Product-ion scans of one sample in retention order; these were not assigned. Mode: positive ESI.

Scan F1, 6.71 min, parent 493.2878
86.1015 76
93.0738 59
95.0912 83
98.9882 425
104.1126 197
151.0753 60
155.0118 513
156.0181 55
157.0256 54
173.0192 54
184.0730 999
247.2402 70
337.2115 65
378.1105 53

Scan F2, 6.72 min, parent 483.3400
91.0586 74
107.0879 60
121.1104 61
148.0091 55
155.0090 67
184.0739 116
187.1004 57
257.2420 67
313.2724 218
314.2883 61
333.2305 55
437.2690 84
481.3306 61
483.3426 999

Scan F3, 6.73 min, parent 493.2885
98.9879 369
104.1109 251
125.0057 86
135.1175 34
147.1185 51
149.0607 43
155.0145 782
173.0226 61
173.1370 34
184.0746 999
190.9622 78
222.1187 37
299.2558 41
419.1787 37

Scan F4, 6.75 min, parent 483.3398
97.1070 91
98.9869 157
104.1115 205
125.0036 108
155.0120 191
173.0209 91
181.0257 141
184.0755 300
235.1345 72
313.2716 353
314.2814 139
480.3413 88
481.3395 137
483.3445 999

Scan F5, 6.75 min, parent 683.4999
97.0720 36
184.0943 39
187.1121 46
196.1275 35
214.1490 40
332.2167 44
351.2423 158
352.2474 40
476.2296 36
485.2652 72
486.2852 58
618.2925 42
681.4826 71
683.5079 999

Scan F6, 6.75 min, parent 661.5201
93.0751 56
123.1212 51
147.1190 56
151.1498 46
159.1215 44
209.1552 84
243.2048 112
261.2206 148
279.2295 999
280.2324 198
297.2424 107
329.2697 67
335.2296 47
351.1826 45

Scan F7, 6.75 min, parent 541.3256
104.1106 644
146.9843 50
184.0729 39
198.9804 27
339.2880 149
480.9789 41
484.2632 29
485.2613 999
486.2635 96
487.2416 28
493.2285 52
504.3523 36
539.2589 30
539.3195 140

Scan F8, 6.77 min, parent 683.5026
86.0977 44
121.1086 53
175.0370 50
189.1553 58
197.0768 50
311.1455 53
351.2432 113
353.1938 57
353.2638 107
407.2051 71
490.8785 45
681.3878 71
681.4852 70
683.5045 999

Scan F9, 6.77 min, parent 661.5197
137.0925 72
184.0753 71
223.1676 74
243.2125 113
261.2247 202
271.1086 82
279.2313 999
280.2397 281
297.2421 212
311.2561 110
333.2253 90
393.2607 108
415.1868 77
659.3776 75

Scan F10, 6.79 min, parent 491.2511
98.9891 622
135.1213 106
155.0107 819
182.0431 118
185.0172 104
205.0554 161
240.0646 200
253.0801 376
267.0482 106
285.0473 127
286.0573 89
287.0663 389
474.2482 101
491.2482 999

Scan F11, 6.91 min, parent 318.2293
77.0459 588
95.0891 719
97.0683 719
109.1049 594
111.0839 999
111.1226 788
121.1053 896
123.1221 577
130.9978 577
133.1026 908
149.1329 908
221.1993 714
245.2264 742
264.2345 605

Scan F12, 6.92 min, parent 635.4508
97.1068 15
137.0983 20
209.0839 22
321.2266 23
335.2082 24
337.2026 657
338.2071 99
339.1988 37
355.2142 999
356.2185 194
357.2176 37
367.2398 15
457.3246 14
537.2269 16

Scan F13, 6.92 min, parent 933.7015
321.2322 35
333.1720 33
337.2035 466
338.2044 121
355.2145 687
356.2178 127
357.2200 52
453.3199 90
507.2900 36
633.4311 35
635.4542 999
636.4585 412
637.4683 51
639.4344 45

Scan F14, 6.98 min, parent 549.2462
125.0548 98
184.0713 253
192.9556 67
210.9675 122
228.9802 228
246.9856 174
339.2192 87
357.2297 71
451.2081 163
457.1949 218
473.1906 70
475.2100 999
476.2179 248
493.2200 94

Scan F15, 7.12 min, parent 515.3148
155.0119 68
176.9932 195
195.0065 210
198.9738 158
251.0311 207
339.2923 83
340.2903 200
341.3024 60
379.1804 57
421.2130 104
473.2895 130
474.2883 72
491.2941 82
515.3177 999

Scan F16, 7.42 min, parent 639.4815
307.2267 21
321.2061 48
337.1371 22
337.2021 22
339.2199 524
340.2232 137
341.2245 25
355.2154 26
357.2311 999
358.2334 257
359.2321 38
375.2417 595
376.2430 101
639.4883 163

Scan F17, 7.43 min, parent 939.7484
173.0231 32
323.2532 23
336.1883 20
339.2227 25
345.2357 35
357.2325 175
358.2309 21
375.2425 87
468.3089 20
637.4644 26
639.4871 999
640.4892 425
641.4960 91
643.4910 29

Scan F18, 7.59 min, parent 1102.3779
181.0619 39
243.0629 45
481.3512 145
484.3815 65
553.2079 37
633.1120 42
644.0078 999
644.9995 105
728.8905 44
729.1008 42
982.3282 37
1059.0525 40

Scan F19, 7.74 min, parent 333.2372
91.0596 999
92.0631 55
109.0335 33
131.0827 38
173.0591 28
174.8671 29
187.0309 31
240.2690 477
241.2721 55

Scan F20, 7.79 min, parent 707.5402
95.0906 85
261.2199 147
262.2254 93
279.2311 999
280.2339 211
281.2438 64
297.2391 529
298.2426 82
315.2494 80
333.2555 84
339.2685 67
355.2604 88
357.2748 379
358.2778 85

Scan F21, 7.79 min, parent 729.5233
115.1155 37
117.0966 40
135.0026 69
147.1051 43
165.1091 53
184.0795 43
208.1393 40
279.2268 50
355.2461 101
377.2609 91
389.8923 39
413.1945 40
646.7980 38
729.5263 999

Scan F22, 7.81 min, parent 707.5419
135.1163 70
243.2102 101
261.1892 80
261.2209 173
279.2320 999
280.2342 289
281.2260 82
297.2399 512
298.2436 72
315.2522 85
333.2628 107
339.2672 101
357.2771 549
358.2773 102

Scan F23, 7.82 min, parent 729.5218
89.0667 59
138.0960 61
162.1093 83
191.1360 61
266.1940 59
279.2402 80
280.2313 61
309.2389 100
310.2504 64
333.1984 55
355.2467 124
377.2664 74
515.2924 56
729.5291 999

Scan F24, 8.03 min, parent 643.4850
133.0860 53
153.0936 32
264.2846 28
329.2393 39
331.1752 34
331.2216 999
332.2268 182
333.2278 33
333.2776 75
335.2125 32
335.2539 412
336.2695 30
525.1381 36
587.4346 28

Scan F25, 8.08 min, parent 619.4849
138.0713 108
146.9696 118
307.2246 999
308.2146 212
309.1159 175
311.2163 171
331.2196 142
335.2542 218
344.8696 121
379.2588 113
416.9626 101
475.2089 148
539.9999 113
561.4875 102

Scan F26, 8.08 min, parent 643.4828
89.0608 60
111.0842 56
164.0833 72
169.1048 58
203.1167 55
213.1110 62
217.1417 60
254.1384 65
292.2271 72
331.1842 112
331.2237 999
332.2313 103
335.2479 97
640.3681 68

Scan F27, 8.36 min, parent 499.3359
95.0850 48
98.9877 49
107.0883 54
109.1041 83
137.1064 48
153.0956 55
154.1010 44
155.0129 112
195.1005 49
198.9708 60
209.0780 79
311.1095 53
484.3595 44
499.3377 999

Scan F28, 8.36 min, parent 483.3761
104.1105 46
161.0909 61
175.0755 48
177.0891 71
183.0705 55
185.1319 50
191.1058 48
249.1833 56
283.2607 54
321.2753 46
325.1914 48
453.3696 125
481.3628 121
483.3766 999

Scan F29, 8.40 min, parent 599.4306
103.0440 48
159.1157 42
207.0632 44
283.1088 60
295.1526 60
319.1943 101
325.2071 73
337.2021 999
337.2699 45
337.2958 46
338.2123 71
339.1920 67
355.2110 138
462.2652 56

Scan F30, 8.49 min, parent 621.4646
125.9903 59
136.0587 59
225.1087 64
233.1103 62
307.2243 106
321.1632 67
337.2349 821
338.2333 103
393.9691 80
455.9855 103
475.9947 57
540.0023 216
619.4114 67
621.4644 999

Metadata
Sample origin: Mus musculus
MS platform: maXis 4G
This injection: extract: methanol-water (7:3); time: time point 3; material: feces; treatment: taurocholic acid gavage
Title: Bile acids gavage experiment
Tags: bile acids, mice
